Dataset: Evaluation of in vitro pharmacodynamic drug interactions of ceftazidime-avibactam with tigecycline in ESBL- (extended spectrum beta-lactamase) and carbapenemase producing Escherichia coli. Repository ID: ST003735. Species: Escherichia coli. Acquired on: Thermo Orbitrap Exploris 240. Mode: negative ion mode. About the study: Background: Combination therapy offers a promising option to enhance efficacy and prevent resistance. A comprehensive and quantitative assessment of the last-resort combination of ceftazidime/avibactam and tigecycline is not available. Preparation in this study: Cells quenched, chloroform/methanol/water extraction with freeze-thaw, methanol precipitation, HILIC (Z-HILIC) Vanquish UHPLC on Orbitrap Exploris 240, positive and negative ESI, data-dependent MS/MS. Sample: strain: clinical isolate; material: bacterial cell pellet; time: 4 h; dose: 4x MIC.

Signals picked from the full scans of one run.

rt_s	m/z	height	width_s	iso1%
949	156.9911	3.5e5	4	-
949	668.1653	1.2e5	5	71
950	83.0252	4.8e5	9	-
951	106.0412	1.8e5	3	-
951	252.9788	1.7e5	154	-
952	155.0020	7.5e5	38	-
952	141.0171	2.1e6	20	-
952	133.0144	1.1e6	24	-
952	116.9287	4.3e5	8	-
952	179.0384	1.6e5	9	-
956	156.9911	3.6e5	11	-
956	146.9662	4.1e5	14	-
959	521.9839	1.1e5	16	14
960	83.0252	5.6e5	5	-
960	106.0412	2.3e5	6	-
961	89.0245	4.1e5	106	-
962	61.0182	1.9e6	6	-
964	83.0252	4.7e5	10	-
964	133.0144	1.2e6	9	-
965	355.9785	1.1e5	170	-
968	165.0195	3.7e5	166	-
969	65.0146	1.9e5	3	-
969	146.9662	3.6e5	8	-
970	61.0182	1.9e6	13	-
973	133.0144	1.5e6	21	-
975	338.9892	1.6e5	12	-
976	328.9593	9.6e4	163	-
977	116.9287	5.0e5	14	-
978	83.0252	5.4e5	8	-
978	89.0245	4.1e5	4	-
979	61.0182	1.8e6	4	-
980	61.0182	1.9e6	9	-
980	141.0171	1.6e6	18	-
981	208.9348	8.5e5	203	-
981	210.9318	3.3e5	203	-
981	65.0146	2.6e5	13	-
981	535.0848	1.3e5	26	-
981	205.0356	9.9e4	46	-
983	209.9344	8.8e4	176	-
985	119.0172	2.1e5	33	-
985	191.0200	2.0e5	62	-
987	61.0182	1.9e6	7	-
987	83.0252	6.0e5	11	-
987	286.9122	4.1e5	171	-
987	65.0146	3.3e5	9	-
988	89.0245	4.1e5	72	-
988	65.0146	2.8e5	2	-
990	61.0182	1.8e6	3	-
990	133.0144	1.2e6	4	-
990	155.0020	8.6e5	40	-
990	116.9287	6.3e5	6	-
990	106.0412	4.0e5	6	6
990	156.9911	2.7e5	4	-
990	68.0143	2.1e5	86	-
991	288.9092	1.8e5	167	-
991	91.0303	1.3e5	43	-
992	173.9578	9.5e4	60	-
992	61.0182	1.9e6	10	-
993	61.0182	1.9e6	3	-
993	65.0146	3.3e5	8	-
994	60.0167	8.6e4	5	-
995	116.9287	6.4e5	4	-
997	141.0171	1.6e6	19	-
998	156.9911	2.9e5	22	-
998	146.9664	2.8e5	4	-
1000	61.0182	1.9e6	7	-
1000	83.0252	5.9e5	7	-
1000	313.9312	3.8e5	184	-
1001	61.0182	1.8e6	2	-
1002	235.9538	2.1e5	201	-
1002	133.0144	1.0e6	4	-
1002	172.9581	9.8e5	94	-
1002	73.0296	4.5e5	38	-
1002	391.9090	9.3e4	129	-
1003	61.0182	1.8e6	4	-
1003	179.0384	1.9e5	52	-
1005	116.9287	7.6e5	14	-
1006	61.0182	1.9e6	8	-
1007	272.8834	6.4e5	102	-
1007	314.9307	1.4e5	127	-
1007	60.0175	8.8e4	4	-
1008	273.8833	1.4e5	75	-
1008	237.9532	9.0e4	71	-
1009	61.0181	1.8e6	4	-
1011	179.0383	1.7e5	6	-
1011	350.8611	1.1e5	67	-
1012	61.0182	1.8e6	4	-
1012	83.0252	8.0e5	37	-
1012	106.0412	7.1e5	4	-
1012	65.0146	4.5e5	17	-
1012	91.0303	1.5e5	36	-
1012	107.0365	1.0e5	3	-
1012	145.0521	8.8e4	4	-
1013	61.0181	1.9e6	2	-
1017	61.0182	1.8e6	2	-
1017	133.0144	8.3e5	9	-
1018	61.0182	1.9e6	6	-
1022	61.0182	1.8e6	2	-
1024	73.0296	4.6e5	15	-
1024	119.0171	2.2e5	66	-
1025	61.0182	1.9e6	3	-
1025	116.9287	6.1e5	11	-
1026	121.0297	1.1e5	65	-
1026	172.9581	1.1e6	17	-
1027	61.0181	1.9e6	2	-
1028	61.0182	1.9e6	3	-
1030	65.0146	3.8e5	16	-
1030	61.0182	1.8e6	4	-
1030	133.0144	7.2e5	9	-
1031	96.9698	1.4e5	56	-
1035	61.0182	1.9e6	8	-
1038	172.9581	1.1e6	17	-
1038	156.9911	2.8e5	19	-
1039	116.9287	4.9e5	2	-
1039	65.0146	3.7e5	12	-
1040	156.9911	2.8e5	10	-
1040	61.9878	1.6e5	4	-
1041	116.9287	5.0e5	8	-
1042	146.9662	2.9e5	19	-
1042	73.0296	4.5e5	10	-
1043	179.0384	1.8e5	45	-
1044	61.0182	1.9e6	7	-
1045	65.0146	3.2e5	10	-
1046	61.0182	1.9e6	4	-
1048	68.0143	2.0e5	28	-
1049	61.0182	1.9e6	6	-
1051	141.0171	1.5e6	90	-
1051	116.9287	4.9e5	8	-
1051	73.0296	4.5e5	9	-
1051	202.0265	1.2e5	73	-
1052	166.9840	2.3e5	189	-
1054	61.0182	1.9e6	14	-
1054	203.0233	1.4e5	69	-
1056	133.0144	6.0e5	3	-
1056	156.9911	2.8e5	27	-
1056	173.9577	1.1e5	77	-
1057	172.9581	1.1e6	15	-
1061	89.0245	4.1e5	24	-
1061	133.0144	6.2e5	9	-
1062	179.0383	1.8e5	6	-
1063	201.0257	1.1e6	75	-
1063	73.0296	4.5e5	8	-
1065	61.0182	1.9e6	4	-
1065	232.9249	3.4e5	161	-
1066	166.9839	2.4e5	32	-
1067	179.0383	1.6e5	6	-
1067	61.0182	1.8e6	3	-
1068	61.0181	1.8e6	5	-
1069	146.9661	3.2e5	2	-
1069	73.0296	4.7e5	2	-
1071	61.0181	1.9e6	8	-
1071	91.0303	1.5e5	30	-
1072	116.9287	4.7e5	4	-
1074	172.9581	8.7e5	6	-
1077	179.0383	1.7e5	17	-
1077	156.9910	2.4e5	2	-
1078	133.0144	2.8e5	11	-
1079	83.0251	8.2e5	11	-
1079	91.0303	1.9e5	6	-
1079	73.0296	4.7e5	12	-
1080	61.0183	1.9e6	3	-
1080	116.9726	8.6e4	199	-
1080	106.0412	9.7e5	6	-
1080	65.0146	5.0e5	31	-
1080	145.0522	9.8e4	4	-
1082	146.9661	5.1e5	29	-
1083	172.9581	6.4e5	21	-
1085	73.0296	4.7e5	4	-
1086	65.0146	5.7e5	3	-
1087	106.0412	8.6e5	4	-
1087	68.0143	2.0e5	14	6
1089	61.0182	2.0e6	7	-
1089	65.0146	7.9e5	15	-
1089	145.0522	1.4e5	6	8
1089	106.0412	1.5e6	3	-
1089	119.0171	2.4e5	10	-
1092	61.9890	1.4e5	3	-
1093	61.0182	2.0e6	3	-
1093	155.0019	1.0e6	108	-
1095	106.0412	1.8e6	4	5
1095	73.0296	5.2e5	8	-
1095	130.0412	9.1e4	5	-
1096	61.0181	2.0e6	13	-
1096	107.0365	1.9e5	4	-
1096	145.0522	1.6e5	3	6
1096	65.9986	1.0e5	13	-
1096	110.0361	8.6e4	4	-
1099	73.0296	5.3e5	6	-
1101	167.8369	3.3e5	10	-
1101	134.8948	2.4e5	34	-
1102	119.0171	2.7e5	15	-
1104	169.8338	3.2e5	14	-
1104	172.9581	5.4e5	11	-
1105	61.0181	2.1e6	9	-
1106	83.0251	1.2e6	16	-
1106	65.0146	8.0e5	8	-
1106	145.0522	1.9e5	3	8
1106	131.0365	9.5e4	3	-
1106	116.9287	6.6e5	36	-
1106	68.0142	2.8e5	9	-
